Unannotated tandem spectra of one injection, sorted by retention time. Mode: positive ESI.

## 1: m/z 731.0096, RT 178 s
# over 50%
285.0204	606.9805
# 10 to 50%
156.0108	287.0177	607.9819	608.9772	610.9747
# up to 10%
288.0179	289.0122	303.9946	304.9899	322.9666	324.9662	445.9975	446.9973	611.9775	624.9885	626.9865

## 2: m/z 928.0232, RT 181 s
# over 50%
306.9999
# 10 to 50%
308.9999	644.0059
# up to 10%
241.0635	258.0537	286.0233	287.9168	328.9810	374.0242	471.9380	540.1050	583.8483	606.9775	615.2756	632.8496	658.0721	744.6846	859.3947

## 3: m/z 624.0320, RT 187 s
# over 50%
622.0289
# 10 to 50%
540.0049
# up to 10%
477.9879	558.0146	624.0332

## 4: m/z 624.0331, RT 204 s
# over 50%
622.0291
# 10 to 50%
540.0055
# up to 10%
393.9706	475.9929	477.9858	558.0150	624.0329

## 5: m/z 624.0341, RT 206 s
# over 50%
622.0293
# 10 to 50%
540.0054
# up to 10%
393.9703	475.9907	477.9886	558.0163	624.0341

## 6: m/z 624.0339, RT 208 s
# over 50%
622.0291
# 10 to 50%
540.0056
# up to 10%
393.9692	455.9882	475.9940	477.9893	558.0173	624.0314

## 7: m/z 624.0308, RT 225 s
# over 50%
622.0289
# 10 to 50%
540.0053
# up to 10%
393.9676	455.9857	475.9947	477.9885	558.0173	624.0303

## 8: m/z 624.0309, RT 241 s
# over 50%
622.0289
# 10 to 50%
540.0048
# up to 10%
393.9692	475.9907	477.9868	558.0158	624.0311

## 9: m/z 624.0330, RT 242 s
# over 50%
622.0283
# 10 to 50%
540.0047
# up to 10%
393.9691	455.9855	475.9925	477.9879	558.0143	624.0319

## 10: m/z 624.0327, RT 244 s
# over 50%
622.0289
# 10 to 50%
540.0052
# up to 10%
475.9907	477.9886	558.0148	624.0294

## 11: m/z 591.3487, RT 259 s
# over 50%
278.1905
# 10 to 50%
233.1325	279.1932
# up to 10%
117.0688	234.1369

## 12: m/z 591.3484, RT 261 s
# over 50%
278.1903
# 10 to 50%
233.1317	279.1931
# up to 10%
117.0692	234.1346	280.1953

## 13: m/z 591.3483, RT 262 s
# over 50%
278.1901
# 10 to 50%
233.1320	279.1927
# up to 10%
117.0683	191.0852

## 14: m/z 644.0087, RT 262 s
# over 50%
278.1887	644.0084
# 10 to 50%
234.1363
# up to 10%
148.9829	167.0744	314.2728	369.0124	413.0831	447.0110	462.9026	474.1055	492.4706	516.9172	523.1630	550.9962	581.2579

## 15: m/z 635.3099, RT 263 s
# over 50%
278.1892
# 10 to 50%
233.1310	312.1220
# up to 10%
117.0702	191.0805	240.1016	271.8586	319.1948	322.2199	342.9857	354.9216	465.1579	477.7565	515.1459	520.1539	533.7438	574.4009	629.2516

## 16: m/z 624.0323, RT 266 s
# over 50%
622.0289
# 10 to 50%
540.0054
# up to 10%
477.9893	558.0151	624.0317

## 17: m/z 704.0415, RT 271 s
# over 50%
644.0065
# 10 to 50%
80.9461	140.0683
# up to 10%
282.9068	343.4146	392.9264	407.0426	499.1503	525.1280	547.1638	551.1479	585.4398	602.0062

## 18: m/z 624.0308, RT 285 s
# over 50%
622.0284
# 10 to 50%
540.0058
# up to 10%
393.9701	475.9918	477.9893	558.0160

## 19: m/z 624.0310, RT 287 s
# over 50%
622.0289
# 10 to 50%
540.0058
# up to 10%
393.9702	455.9861	475.9940	477.9880	558.0156

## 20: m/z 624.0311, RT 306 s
# over 50%
622.0288
# 10 to 50%
540.0055
# up to 10%
393.9696	455.9898	475.9934	477.9872	558.0165	624.0328

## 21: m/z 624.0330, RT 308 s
# over 50%
622.0293
# 10 to 50%
540.0053
# up to 10%
475.9933	477.9894	558.0152	624.0332

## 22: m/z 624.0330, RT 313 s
# over 50%
622.0287
# 10 to 50%
540.0049
# up to 10%
393.9690	475.9949	477.9908	558.0156

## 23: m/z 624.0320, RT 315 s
# over 50%
622.0287
# 10 to 50%
540.0048
# up to 10%
393.9698	415.9719	455.9864	475.9924	477.9877	558.0154	624.0305

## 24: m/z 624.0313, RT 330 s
# over 50%
622.0292
# 10 to 50%
540.0059
# up to 10%
393.9705	455.9862	475.9943	477.9880	558.0150	624.0325

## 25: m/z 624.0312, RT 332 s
# over 50%
622.0297
# 10 to 50%
540.0062
# up to 10%
393.9703	475.9931	477.9893	558.0163	624.0336

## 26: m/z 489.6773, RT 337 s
# over 50%
333.1121	489.6780
# 10 to 50%
342.1171
# up to 10%
319.0957	334.1138	335.1078

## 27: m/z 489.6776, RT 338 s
# over 50%
333.1118	489.6768
# 10 to 50%
334.1140	342.1165
# up to 10%
319.0959	335.1076	336.1200

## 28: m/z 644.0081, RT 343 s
# over 50%
336.1198	644.0085
# 10 to 50%
268.0972
# up to 10%
82.9425	139.9824	176.9489	288.9033	323.9997	340.4134	375.1332	424.9638	461.0685	465.0319	475.0216	507.1384	527.2001	624.0383	626.1992

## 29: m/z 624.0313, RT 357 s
# over 50%
622.0290
# 10 to 50%
540.0051
# up to 10%
393.9714	455.9879	475.9930	477.9869	558.0148	624.0328

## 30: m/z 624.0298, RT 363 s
# over 50%
622.0283
# 10 to 50%
540.0042
# up to 10%
475.9917	477.9890	558.0153	624.0328

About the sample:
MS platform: impact
Preparation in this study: Cultures extracted with 1:1 ethyl acetate/methanol, dried, resuspended in methanol with glycocholic acid, diluted 10-fold. Bruker Maxis II qTOF, Agilent UPLC, Kinetex C18, 9 min water-acetonitrile gradient with 0.1% formic acid, positive mode data-dependent MS/MS.
This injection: run type: standard
Title: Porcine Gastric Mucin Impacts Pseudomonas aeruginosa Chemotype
